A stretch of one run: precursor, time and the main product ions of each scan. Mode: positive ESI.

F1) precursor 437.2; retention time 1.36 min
{159.0 | 15; 231.1 | 14; 243.1 | 21; 244.0 | 29; 259.1 | 14; 260.1 | 16; 303.1 | 628; 304.1 | 1000; 305.2 | 138; 371.1 | 14; 377.4 | 11; 378.1 | 53; 380.3 | 38; 407.2 | 18; 408.2 | 121; 409.2 | 25; 420.2 | 19; 421.2 | 12}

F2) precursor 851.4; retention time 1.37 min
{437.3 | 1000; 509.1 | 258; 527.2 | 353; 551.3 | 119; 595.3 | 954; 596.4 | 461; 671.2 | 375; 672.1 | 122; 679.4 | 268; 680.4 | 108; 689.2 | 539; 690.2 | 256; 763.4 | 177; 791.2 | 704; 792.2 | 419; 793.3 | 146; 805.5 | 126; 807.7 | 117; 809.0 | 129; 809.7 | 230; 810.7 | 162; 821.9 | 117; 822.7 | 126; 833.2 | 246; 834.1 | 367; 834.8 | 177; 836.7 | 121; 851.6 | 632}

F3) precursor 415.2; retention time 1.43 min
{119.0 | 1000; 120.0 | 851; 127.0 | 129; 128.0 | 70; 129.0 | 65; 132.9 | 317; 134.0 | 134; 172.1 | 78; 247.3 | 111; 248.1 | 69; 259.0 | 78; 271.2 | 78; 276.9 | 159; 278.0 | 219; 279.1 | 66; 280.1 | 107; 295.0 | 230; 296.0 | 544; 302.2 | 63; 303.1 | 90; 327.3 | 204; 328.1 | 335; 370.0 | 125; 373.3 | 138; 397.2 | 282; 398.2 | 632; 399.3 | 120; 406.6 | 73}

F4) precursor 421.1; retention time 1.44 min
{153.0 | 77; 213.0 | 53; 272.1 | 54; 286.1 | 97; 287.1 | 1000; 293.3 | 253; 294.2 | 195; 321.2 | 289; 331.0 | 139; 333.1 | 69; 346.4 | 58; 347.2 | 53; 349.2 | 89; 352.9 | 104; 361.1 | 157; 362.9 | 112; 375.1 | 283; 376.2 | 91; 377.2 | 95; 378.9 | 63; 385.1 | 61; 389.2 | 62; 390.9 | 189; 393.3 | 86; 402.1 | 129; 403.2 | 410; 404.1 | 57; 411.9 | 84}

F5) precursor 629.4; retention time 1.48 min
{331.3 | 132; 375.2 | 216; 467.1 | 109; 493.0 | 90; 509.2 | 109; 541.2 | 94; 544.9 | 93; 557.2 | 92; 561.0 | 154; 569.0 | 279; 570.1 | 103; 571.0 | 122; 572.0 | 94; 573.1 | 95; 574.4 | 97; 582.5 | 87; 583.1 | 142; 583.8 | 99; 584.6 | 85; 585.3 | 146; 591.3 | 188; 592.3 | 396; 593.2 | 170; 597.4 | 117; 598.3 | 131; 599.2 | 154; 611.1 | 1000; 612.1 | 257}

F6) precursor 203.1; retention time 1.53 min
{69.5 | 29; 84.8 | 38; 86.0 | 226; 97.0 | 80; 98.9 | 25; 106.9 | 30; 112.9 | 79; 116.9 | 70; 119.0 | 50; 132.0 | 233; 133.0 | 71; 134.9 | 75; 138.9 | 31; 143.0 | 296; 147.0 | 155; 157.0 | 309; 158.8 | 59; 160.5 | 70; 161.2 | 205; 165.5 | 41; 171.0 | 92; 173.0 | 40; 174.1 | 36; 175.1 | 258; 184.3 | 192; 185.0 | 1000; 186.1 | 42; 194.1 | 25}

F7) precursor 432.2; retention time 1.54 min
{239.0 | 143; 298.8 | 163; 305.2 | 182; 314.9 | 125; 317.2 | 155; 331.2 | 296; 343.0 | 139; 345.1 | 549; 347.0 | 329; 359.2 | 134; 361.4 | 140; 365.1 | 242; 371.3 | 202; 372.4 | 441; 373.1 | 539; 375.0 | 835; 377.5 | 259; 382.9 | 214; 387.1 | 155; 389.2 | 1000; 401.1 | 181; 402.8 | 275; 404.2 | 135; 405.2 | 189; 414.4 | 374; 415.1 | 901; 416.0 | 203; 423.9 | 127}

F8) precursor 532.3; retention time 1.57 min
{295.1 | 60; 305.0 | 60; 331.1 | 455; 345.2 | 62; 349.3 | 123; 375.3 | 129; 392.4 | 130; 397.1 | 65; 411.3 | 134; 412.3 | 89; 414.5 | 138; 415.1 | 1000; 445.3 | 66; 458.4 | 779; 459.3 | 221; 464.3 | 69; 468.8 | 64; 472.0 | 97; 473.7 | 82; 486.2 | 77; 487.4 | 115; 488.4 | 121; 489.3 | 432; 495.9 | 87; 503.2 | 146; 513.4 | 153; 514.2 | 113; 515.3 | 69}

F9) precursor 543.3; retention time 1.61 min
{287.1 | 106; 375.0 | 137; 409.1 | 129; 419.1 | 93; 423.0 | 63; 452.9 | 173; 455.2 | 317; 456.1 | 60; 457.9 | 46; 459.0 | 48; 463.3 | 68; 470.4 | 63; 474.9 | 135; 482.8 | 248; 485.1 | 160; 486.2 | 78; 497.1 | 164; 499.2 | 121; 500.1 | 49; 501.1 | 53; 506.7 | 83; 507.3 | 1000; 508.3 | 306; 513.5 | 60; 515.1 | 51; 524.5 | 122; 525.1 | 346; 526.2 | 89}

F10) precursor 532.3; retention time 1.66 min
{250.2 | 59; 294.9 | 59; 331.2 | 398; 345.1 | 73; 349.3 | 72; 362.9 | 71; 375.4 | 108; 392.4 | 94; 403.2 | 59; 405.2 | 62; 411.3 | 151; 412.2 | 106; 415.2 | 1000; 443.2 | 80; 457.6 | 197; 458.4 | 703; 470.3 | 65; 472.2 | 68; 473.2 | 104; 487.2 | 96; 488.2 | 79; 489.2 | 270; 490.4 | 67; 499.4 | 79; 503.2 | 95; 513.4 | 135; 514.1 | 271; 515.1 | 111}

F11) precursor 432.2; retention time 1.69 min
{287.2 | 140; 293.3 | 148; 305.1 | 128; 330.9 | 329; 344.3 | 124; 345.1 | 683; 346.6 | 139; 347.9 | 110; 361.0 | 217; 365.1 | 397; 372.2 | 169; 373.1 | 680; 375.2 | 637; 376.4 | 279; 377.2 | 311; 389.1 | 925; 391.0 | 257; 396.3 | 107; 397.3 | 107; 402.2 | 200; 403.2 | 190; 404.1 | 110; 405.2 | 244; 414.3 | 528; 415.2 | 1000; 416.2 | 214; 417.4 | 165; 432.4 | 252}

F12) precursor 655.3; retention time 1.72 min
{331.1 | 65; 349.2 | 62; 373.2 | 57; 375.2 | 1000; 393.3 | 61; 525.3 | 76; 549.1 | 63; 551.1 | 75; 567.3 | 81; 569.6 | 205; 571.0 | 84; 587.2 | 88; 595.4 | 231; 596.8 | 99; 597.6 | 82; 599.4 | 72; 609.3 | 68; 611.3 | 130; 612.3 | 76; 613.3 | 163; 619.4 | 91; 623.4 | 57; 625.3 | 55; 627.3 | 70; 637.5 | 430; 638.5 | 117; 639.2 | 189; 655.5 | 504}

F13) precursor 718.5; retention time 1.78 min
{375.2 | 66; 393.0 | 20; 419.2 | 608; 420.2 | 53; 437.3 | 54; 461.3 | 40; 463.3 | 1000; 464.3 | 29; 535.2 | 33; 547.4 | 121; 549.1 | 21; 583.9 | 36; 629.4 | 108; 631.6 | 76; 632.8 | 29; 649.9 | 22; 651.0 | 20; 657.7 | 63; 660.0 | 27; 660.8 | 27; 671.5 | 36; 672.6 | 25; 673.5 | 58; 675.5 | 47; 676.8 | 23; 683.5 | 25; 699.6 | 130; 700.7 | 78}

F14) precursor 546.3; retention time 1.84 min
{331.1 | 149; 349.3 | 175; 374.3 | 87; 375.2 | 1000; 376.1 | 93; 408.4 | 139; 413.1 | 139; 415.0 | 233; 416.1 | 243; 419.3 | 122; 427.0 | 372; 459.3 | 177; 461.3 | 111; 463.1 | 74; 472.4 | 206; 473.4 | 701; 474.5 | 567; 479.0 | 156; 487.2 | 522; 501.0 | 194; 503.2 | 374; 504.4 | 259; 508.2 | 91; 509.4 | 96; 519.2 | 78; 528.4 | 294; 529.2 | 947; 530.3 | 195}

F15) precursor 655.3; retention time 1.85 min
{331.1 | 78; 349.2 | 80; 373.1 | 87; 375.2 | 1000; 393.2 | 74; 447.3 | 115; 523.2 | 61; 535.3 | 77; 551.3 | 81; 567.3 | 68; 569.4 | 218; 571.1 | 83; 594.6 | 105; 595.4 | 308; 596.3 | 134; 597.3 | 75; 599.1 | 204; 609.3 | 74; 611.3 | 294; 612.4 | 89; 613.4 | 132; 619.5 | 92; 623.4 | 138; 627.3 | 63; 637.3 | 532; 638.4 | 249; 639.4 | 133; 655.4 | 733}

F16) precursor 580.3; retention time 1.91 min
{331.1 | 25; 347.2 | 38; 349.3 | 30; 375.2 | 18; 419.3 | 72; 437.3 | 35; 463.2 | 117; 464.2 | 46; 473.1 | 19; 491.3 | 44; 493.4 | 20; 503.2 | 19; 505.2 | 30; 506.3 | 19; 507.3 | 39; 519.3 | 24; 521.2 | 24; 523.3 | 27; 533.2 | 45; 535.1 | 89; 536.3 | 28; 537.3 | 25; 543.3 | 24; 547.3 | 1000; 548.3 | 133; 551.3 | 29; 561.3 | 119; 562.3 | 62}

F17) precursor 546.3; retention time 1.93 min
{287.2 | 70; 331.3 | 150; 349.3 | 96; 375.2 | 1000; 376.2 | 74; 393.2 | 70; 408.5 | 63; 415.1 | 177; 416.2 | 66; 419.2 | 107; 427.1 | 154; 459.2 | 109; 460.8 | 86; 472.2 | 71; 473.4 | 498; 474.4 | 281; 478.9 | 69; 487.2 | 164; 500.7 | 75; 502.6 | 67; 503.4 | 177; 505.3 | 66; 508.3 | 98; 515.4 | 126; 519.4 | 75; 528.6 | 211; 529.3 | 520; 530.2 | 86}

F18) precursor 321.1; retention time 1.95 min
{149.1 | 27; 159.0 | 34; 187.1 | 1000; 194.0 | 24; 195.1 | 29; 199.0 | 27; 208.2 | 31; 231.1 | 79; 233.0 | 118; 243.1 | 45; 247.0 | 36; 248.1 | 67; 249.2 | 55; 250.7 | 44; 253.5 | 27; 254.1 | 43; 261.1 | 316; 265.1 | 27; 275.0 | 137; 277.1 | 58; 283.9 | 36; 285.1 | 26; 289.0 | 50; 291.3 | 134; 292.7 | 58; 302.4 | 132; 303.2 | 536; 311.8 | 52}

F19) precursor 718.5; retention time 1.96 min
{375.3 | 47; 419.2 | 474; 420.3 | 66; 437.3 | 38; 460.4 | 21; 461.3 | 55; 463.2 | 1000; 464.4 | 29; 491.3 | 18; 503.2 | 30; 547.4 | 127; 585.3 | 17; 591.2 | 38; 629.4 | 100; 630.4 | 16; 631.4 | 71; 646.8 | 20; 650.1 | 21; 657.7 | 19; 658.3 | 27; 659.4 | 27; 671.5 | 53; 673.4 | 46; 674.3 | 30; 675.4 | 57; 677.5 | 16; 699.6 | 71; 700.5 | 91}

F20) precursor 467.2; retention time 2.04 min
{209.9 | 56; 226.2 | 49; 263.1 | 49; 303.2 | 114; 304.1 | 97; 305.1 | 235; 331.1 | 71; 332.2 | 102; 349.2 | 56; 350.3 | 54; 355.2 | 63; 367.1 | 50; 392.1 | 66; 393.1 | 85; 394.2 | 106; 399.0 | 64; 406.4 | 75; 407.1 | 82; 420.2 | 210; 421.3 | 67; 422.2 | 158; 423.1 | 62; 434.3 | 129; 435.3 | 201; 436.4 | 88; 437.3 | 82; 448.2 | 347; 449.2 | 1000}

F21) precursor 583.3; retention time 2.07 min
{287.0 | 87; 298.2 | 275; 311.2 | 301; 376.2 | 128; 434.0 | 190; 469.3 | 98; 470.3 | 170; 481.0 | 114; 493.2 | 93; 495.2 | 218; 496.4 | 87; 507.3 | 153; 508.3 | 91; 509.3 | 106; 510.4 | 142; 514.9 | 103; 524.2 | 93; 525.4 | 222; 527.3 | 165; 536.7 | 103; 539.3 | 232; 546.6 | 143; 547.3 | 1000; 548.2 | 301; 552.4 | 131; 564.4 | 209; 565.2 | 455; 566.2 | 192}

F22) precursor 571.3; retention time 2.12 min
{232.9 | 336; 287.1 | 722; 331.1 | 690; 349.1 | 149; 381.2 | 245; 393.3 | 208; 431.2 | 208; 437.2 | 142; 439.2 | 169; 451.0 | 582; 453.3 | 415; 459.3 | 150; 485.3 | 156; 511.4 | 220; 512.1 | 165; 513.2 | 238; 526.2 | 191; 527.3 | 344; 528.2 | 238; 529.2 | 243; 536.2 | 185; 539.9 | 184; 543.3 | 170; 553.3 | 406; 554.3 | 896; 555.3 | 640; 562.9 | 167; 571.4 | 1000}

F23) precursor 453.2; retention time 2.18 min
{226.2 | 249; 227.1 | 155; 240.1 | 92; 254.2 | 224; 297.3 | 92; 298.4 | 99; 303.1 | 120; 309.2 | 93; 319.2 | 267; 331.3 | 302; 336.4 | 93; 338.3 | 215; 340.1 | 93; 365.0 | 123; 367.2 | 180; 368.8 | 147; 369.4 | 174; 379.2 | 253; 387.3 | 95; 391.3 | 110; 407.2 | 101; 415.3 | 132; 419.3 | 672; 421.3 | 425; 435.2 | 1000; 436.2 | 626; 437.3 | 183; 444.6 | 167}

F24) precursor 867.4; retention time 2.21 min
{551.3 | 180; 591.3 | 127; 595.3 | 358; 596.4 | 354; 597.3 | 66; 609.5 | 86; 637.5 | 74; 639.4 | 1000; 640.4 | 108; 679.4 | 362; 680.4 | 119; 778.4 | 104; 779.4 | 115; 792.4 | 80; 793.5 | 91; 807.3 | 102; 820.3 | 82; 822.5 | 159; 823.5 | 195; 830.3 | 108; 834.5 | 130; 835.4 | 193; 836.4 | 71; 839.5 | 95; 844.3 | 73; 848.4 | 362; 849.4 | 315; 867.5 | 69}

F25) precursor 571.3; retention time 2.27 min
{233.2 | 379; 287.1 | 602; 288.2 | 130; 305.2 | 157; 331.2 | 535; 375.0 | 174; 381.2 | 208; 439.2 | 132; 441.2 | 141; 451.2 | 403; 453.3 | 450; 459.3 | 129; 485.3 | 139; 498.3 | 145; 499.6 | 177; 513.2 | 129; 526.3 | 246; 527.5 | 250; 528.5 | 163; 529.4 | 172; 535.3 | 130; 540.4 | 129; 543.4 | 213; 545.0 | 146; 553.3 | 414; 554.3 | 858; 555.3 | 260; 571.4 | 1000}

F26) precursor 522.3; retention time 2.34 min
{259.1 | 120; 270.4 | 75; 284.3 | 98; 287.2 | 80; 349.2 | 124; 350.3 | 76; 375.2 | 102; 378.2 | 98; 381.2 | 427; 393.4 | 166; 419.2 | 169; 420.2 | 115; 421.2 | 88; 434.3 | 114; 435.2 | 85; 437.1 | 561; 448.4 | 123; 463.2 | 1000; 464.2 | 76; 465.2 | 71; 467.2 | 76; 475.5 | 78; 478.2 | 122; 479.2 | 502; 489.4 | 234; 503.5 | 164; 504.2 | 366; 505.0 | 106}

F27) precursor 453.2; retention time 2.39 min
{140.0 | 113; 226.4 | 168; 244.2 | 205; 254.3 | 132; 255.2 | 199; 268.2 | 100; 282.3 | 95; 303.1 | 125; 320.2 | 112; 322.3 | 95; 331.2 | 147; 340.4 | 166; 341.3 | 95; 369.4 | 121; 379.4 | 267; 380.7 | 153; 391.3 | 111; 392.3 | 120; 393.3 | 144; 408.4 | 219; 417.3 | 163; 419.2 | 1000; 421.1 | 371; 422.3 | 253; 424.8 | 134; 435.2 | 920; 436.4 | 612; 437.4 | 269}

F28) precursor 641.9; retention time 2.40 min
{375.2 | 231; 376.1 | 122; 393.3 | 253; 419.3 | 109; 437.2 | 105; 507.2 | 248; 513.5 | 111; 514.3 | 132; 515.4 | 254; 525.1 | 284; 551.1 | 107; 553.4 | 216; 554.3 | 197; 555.3 | 618; 561.1 | 115; 569.3 | 170; 581.1 | 349; 583.3 | 154; 585.4 | 205; 595.3 | 349; 596.3 | 122; 597.3 | 277; 605.3 | 509; 609.2 | 215; 611.3 | 117; 613.3 | 185; 623.4 | 1000; 624.4 | 99}

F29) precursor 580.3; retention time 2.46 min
{237.1 | 46; 265.2 | 114; 270.3 | 115; 321.3 | 245; 347.2 | 45; 375.2 | 47; 415.2 | 73; 419.2 | 49; 437.4 | 50; 463.1 | 102; 464.3 | 42; 469.4 | 50; 491.2 | 65; 503.2 | 43; 505.4 | 60; 506.3 | 39; 507.3 | 42; 519.1 | 53; 521.2 | 51; 523.3 | 47; 533.4 | 46; 535.3 | 150; 547.3 | 1000; 548.3 | 377; 549.5 | 42; 561.3 | 222; 562.3 | 164; 563.3 | 47}

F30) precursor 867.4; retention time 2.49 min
{551.3 | 146; 552.4 | 89; 591.4 | 157; 595.3 | 326; 596.3 | 463; 638.7 | 147; 639.4 | 1000; 640.4 | 150; 679.3 | 453; 680.4 | 154; 778.6 | 102; 779.6 | 132; 793.4 | 93; 795.4 | 104; 806.4 | 145; 807.3 | 113; 810.4 | 125; 820.5 | 87; 821.4 | 172; 822.4 | 236; 823.3 | 117; 824.6 | 128; 825.5 | 90; 831.6 | 101; 834.4 | 95; 835.5 | 224; 848.4 | 406; 849.4 | 386}

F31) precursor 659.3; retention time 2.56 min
{287.2 | 33; 331.2 | 64; 349.2 | 46; 375.2 | 1000; 376.2 | 206; 377.3 | 93; 393.2 | 38; 419.3 | 148; 459.3 | 97; 503.2 | 34; 547.2 | 26; 570.7 | 28; 571.4 | 143; 572.4 | 35; 585.3 | 47; 587.3 | 30; 613.4 | 64; 615.4 | 106; 616.4 | 46; 617.4 | 44; 623.3 | 43; 627.4 | 81; 629.3 | 27; 631.3 | 32; 641.4 | 224; 642.3 | 66; 643.0 | 37; 659.5 | 187}

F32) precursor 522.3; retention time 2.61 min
{243.1 | 165; 254.2 | 104; 283.1 | 104; 305.1 | 144; 349.3 | 149; 381.3 | 586; 393.3 | 296; 409.1 | 119; 419.1 | 330; 420.4 | 189; 421.2 | 232; 422.2 | 125; 433.1 | 107; 435.5 | 225; 437.2 | 443; 447.6 | 136; 448.4 | 348; 462.6 | 216; 463.3 | 1000; 464.5 | 205; 478.2 | 200; 479.2 | 451; 489.5 | 587; 490.5 | 184; 493.0 | 112; 503.5 | 365; 504.4 | 452; 505.5 | 143}

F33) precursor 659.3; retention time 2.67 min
{244.1 | 33; 245.3 | 33; 331.2 | 69; 349.2 | 67; 375.2 | 1000; 376.2 | 188; 377.3 | 76; 393.1 | 38; 419.3 | 157; 459.2 | 105; 519.2 | 35; 541.5 | 45; 547.3 | 31; 571.4 | 125; 572.4 | 32; 573.3 | 39; 599.7 | 55; 613.4 | 50; 615.3 | 146; 617.3 | 43; 623.3 | 43; 627.3 | 61; 629.2 | 35; 631.2 | 36; 641.3 | 159; 642.3 | 54; 643.2 | 37; 659.4 | 137}

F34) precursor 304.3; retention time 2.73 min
{106.0 | 11; 118.0 | 32; 121.9 | 168; 160.0 | 27; 212.2 | 21; 242.2 | 21; 245.2 | 12; 256.2 | 1000; 260.3 | 17; 268.3 | 25; 276.1 | 15; 286.2 | 250; 287.2 | 18}

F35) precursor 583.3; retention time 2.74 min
{298.3 | 188; 299.4 | 75; 311.3 | 214; 312.4 | 50; 331.2 | 69; 456.3 | 49; 469.3 | 50; 470.3 | 80; 495.2 | 192; 496.2 | 51; 507.3 | 85; 508.4 | 52; 510.2 | 94; 522.2 | 49; 523.2 | 60; 524.3 | 50; 525.3 | 182; 526.3 | 55; 527.3 | 62; 538.3 | 49; 539.3 | 133; 547.3 | 1000; 548.3 | 179; 550.3 | 97; 551.3 | 53; 564.3 | 140; 565.2 | 166; 566.2 | 71}

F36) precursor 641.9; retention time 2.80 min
{331.2 | 144; 375.3 | 137; 377.3 | 172; 393.3 | 294; 419.3 | 126; 453.2 | 114; 507.2 | 209; 514.3 | 155; 515.3 | 306; 525.3 | 252; 551.1 | 109; 553.3 | 171; 554.3 | 257; 555.3 | 533; 569.6 | 206; 579.3 | 133; 581.2 | 197; 583.4 | 127; 585.3 | 136; 595.3 | 515; 597.3 | 417; 605.3 | 408; 609.3 | 367; 611.3 | 169; 613.2 | 123; 623.3 | 1000; 624.3 | 217; 625.2 | 172}

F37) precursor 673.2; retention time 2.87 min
{347.0 | 179; 348.1 | 176; 349.3 | 125; 375.2 | 781; 376.3 | 126; 393.2 | 123; 416.3 | 119; 419.3 | 1000; 509.0 | 221; 510.1 | 465; 582.3 | 125; 584.3 | 284; 585.4 | 377; 612.3 | 124; 613.1 | 118; 614.2 | 118; 616.3 | 278; 627.4 | 128; 628.4 | 435; 629.4 | 281; 635.3 | 628; 636.3 | 846; 637.4 | 243; 640.5 | 201; 643.5 | 145; 654.4 | 918; 655.4 | 518; 663.2 | 115}

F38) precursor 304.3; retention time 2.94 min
{106.0 | 13; 117.9 | 33; 122.0 | 192; 159.0 | 17; 160.0 | 34; 205.0 | 12; 212.3 | 24; 224.2 | 14; 229.0 | 22; 242.2 | 31; 245.2 | 15; 256.2 | 1000; 257.2 | 16; 260.3 | 12; 268.3 | 17; 275.9 | 14; 285.3 | 19; 286.2 | 269; 287.1 | 26}

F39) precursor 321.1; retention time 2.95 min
{118.1 | 21; 139.1 | 20; 149.0 | 28; 159.0 | 21; 187.0 | 1000; 199.1 | 43; 201.0 | 22; 219.9 | 21; 221.2 | 25; 231.0 | 72; 233.0 | 139; 235.0 | 20; 247.2 | 30; 248.3 | 89; 250.7 | 23; 261.1 | 312; 272.3 | 28; 275.1 | 92; 277.0 | 83; 284.9 | 31; 289.1 | 44; 291.1 | 135; 293.1 | 53; 302.6 | 121; 303.2 | 382; 304.2 | 56; 311.7 | 27; 312.3 | 43}

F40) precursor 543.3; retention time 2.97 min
{261.1 | 23; 287.2 | 173; 305.1 | 17; 331.3 | 14; 345.2 | 14; 349.2 | 20; 367.1 | 21; 375.4 | 14; 419.2 | 99; 425.3 | 12; 455.2 | 234; 457.2 | 29; 458.9 | 32; 463.2 | 12; 487.0 | 19; 497.3 | 22; 499.4 | 38; 501.4 | 20; 505.4 | 39; 507.3 | 1000; 508.4 | 95; 509.3 | 17; 511.5 | 14; 513.2 | 12; 515.0 | 14; 516.3 | 13; 525.4 | 60; 526.4 | 34}

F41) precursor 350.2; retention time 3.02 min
{140.0 | 152; 192.0 | 222; 207.0 | 181; 210.1 | 792; 224.2 | 75; 227.1 | 165; 228.1 | 74; 236.2 | 216; 237.0 | 110; 238.1 | 89; 242.9 | 83; 261.2 | 126; 276.3 | 166; 282.3 | 120; 289.3 | 83; 293.2 | 127; 303.4 | 209; 304.2 | 1000; 305.2 | 543; 306.2 | 114; 313.3 | 78; 314.1 | 88; 317.3 | 105; 318.2 | 78; 331.1 | 458; 332.2 | 465; 333.3 | 157; 341.2 | 149}

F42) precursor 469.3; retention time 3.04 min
{171.0 | 58; 189.0 | 100; 212.2 | 23; 226.2 | 231; 227.4 | 10; 241.1 | 146; 244.3 | 70; 254.2 | 214; 255.3 | 18; 269.2 | 198; 270.3 | 12; 272.3 | 73; 283.3 | 16; 329.2 | 1000; 395.1 | 11; 436.2 | 20; 437.3 | 65; 450.3 | 60; 451.2 | 48}

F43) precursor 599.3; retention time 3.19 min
{305.3 | 37; 313.6 | 47; 331.1 | 56; 349.2 | 36; 399.3 | 53; 435.3 | 65; 437.2 | 187; 438.3 | 38; 486.5 | 39; 511.2 | 48; 512.4 | 48; 524.3 | 42; 525.2 | 35; 526.3 | 53; 534.3 | 152; 538.4 | 82; 543.3 | 50; 552.3 | 79; 554.3 | 86; 555.4 | 39; 562.3 | 54; 563.3 | 49; 566.3 | 50; 567.4 | 70; 569.3 | 45; 580.4 | 259; 581.3 | 1000; 582.3 | 183}

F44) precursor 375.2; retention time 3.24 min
{158.2 | 250; 188.9 | 200; 249.3 | 938; 263.3 | 208; 274.2 | 221; 287.3 | 360; 290.4 | 347; 291.3 | 204; 303.3 | 203; 305.3 | 293; 307.7 | 295; 313.7 | 368; 315.0 | 319; 317.2 | 408; 318.2 | 760; 319.2 | 227; 330.6 | 329; 331.2 | 1000; 343.2 | 510; 345.1 | 316; 346.2 | 734; 347.3 | 458; 357.1 | 994; 358.1 | 507; 359.1 | 778; 360.3 | 464; 370.2 | 503; 375.1 | 299}

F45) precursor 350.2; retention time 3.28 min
{140.2 | 117; 191.3 | 70; 192.2 | 243; 194.1 | 71; 207.1 | 112; 210.1 | 676; 222.0 | 74; 227.1 | 73; 235.4 | 87; 236.2 | 191; 237.1 | 81; 250.1 | 80; 257.2 | 111; 276.2 | 104; 282.3 | 107; 289.1 | 71; 293.1 | 95; 303.1 | 178; 304.2 | 1000; 305.2 | 402; 306.2 | 174; 317.2 | 77; 318.1 | 78; 331.1 | 286; 332.1 | 687; 333.2 | 177; 340.9 | 82; 341.9 | 69}

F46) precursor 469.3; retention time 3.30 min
{171.0 | 61; 189.0 | 103; 212.2 | 20; 226.1 | 208; 227.2 | 15; 241.2 | 112; 242.2 | 15; 244.2 | 67; 254.3 | 209; 255.3 | 20; 269.2 | 172; 270.3 | 18; 272.4 | 63; 283.3 | 16; 329.2 | 1000; 436.4 | 14; 437.2 | 61; 450.4 | 55; 451.2 | 23}

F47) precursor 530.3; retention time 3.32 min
{218.2 | 182; 261.3 | 145; 284.4 | 124; 285.2 | 130; 286.3 | 163; 287.2 | 533; 307.4 | 157; 343.3 | 121; 350.2 | 188; 367.1 | 159; 409.5 | 376; 411.3 | 161; 415.0 | 503; 443.2 | 183; 444.7 | 285; 454.2 | 120; 467.4 | 125; 469.3 | 258; 470.2 | 150; 485.4 | 160; 487.3 | 121; 497.3 | 259; 499.4 | 260; 501.4 | 121; 507.4 | 140; 511.3 | 934; 512.2 | 1000; 520.8 | 178}

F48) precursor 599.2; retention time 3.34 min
{311.4 | 55; 312.4 | 58; 331.1 | 88; 419.0 | 65; 437.2 | 230; 438.3 | 76; 464.3 | 69; 467.5 | 59; 482.3 | 67; 511.4 | 56; 513.8 | 89; 524.8 | 65; 525.9 | 55; 526.7 | 68; 531.0 | 69; 534.2 | 190; 535.3 | 84; 538.7 | 141; 543.3 | 75; 552.5 | 102; 554.3 | 75; 555.3 | 70; 562.2 | 79; 567.3 | 55; 569.1 | 78; 580.5 | 332; 581.3 | 1000; 582.4 | 429}

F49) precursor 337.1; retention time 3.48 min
{159.0 | 115; 165.0 | 69; 180.0 | 111; 194.0 | 205; 206.1 | 402; 208.0 | 172; 220.0 | 226; 221.0 | 92; 224.1 | 109; 237.0 | 71; 263.2 | 122; 264.2 | 66; 265.2 | 67; 269.4 | 85; 273.1 | 71; 277.0 | 210; 279.1 | 84; 290.9 | 359; 301.3 | 171; 304.0 | 65; 305.1 | 175; 307.2 | 73; 309.0 | 61; 318.3 | 503; 319.2 | 1000; 320.1 | 104; 328.2 | 90; 336.8 | 72}

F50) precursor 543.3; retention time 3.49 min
{287.2 | 176; 288.0 | 32; 304.9 | 51; 323.3 | 35; 375.1 | 62; 415.2 | 51; 419.3 | 185; 425.2 | 53; 431.1 | 46; 455.3 | 231; 456.8 | 79; 457.4 | 87; 458.6 | 41; 471.5 | 35; 483.9 | 35; 485.0 | 57; 485.8 | 34; 498.3 | 33; 499.2 | 61; 500.1 | 38; 501.2 | 49; 503.3 | 69; 507.3 | 1000; 508.2 | 108; 509.2 | 73; 525.2 | 80; 526.2 | 258; 527.2 | 83}

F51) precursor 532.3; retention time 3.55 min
{268.3 | 114; 305.0 | 78; 331.5 | 127; 349.3 | 261; 375.4 | 411; 392.2 | 139; 393.2 | 129; 394.3 | 108; 412.3 | 110; 415.0 | 256; 416.0 | 1000; 433.3 | 111; 445.4 | 137; 458.3 | 321; 459.4 | 974; 460.5 | 521; 473.3 | 105; 475.4 | 160; 487.2 | 101; 489.3 | 201; 490.3 | 170; 500.4 | 99; 501.4 | 103; 503.5 | 125; 505.2 | 109; 514.4 | 444; 515.2 | 587; 532.7 | 103}

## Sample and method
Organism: Aspergillus flavus + Ralstonia solanacearum
Instrument: LTQ FT
Sample: treatment: co-culture side-by-side; strain: K60-1; extract: butanol
Dataset: Peanut Pathogen Interactions
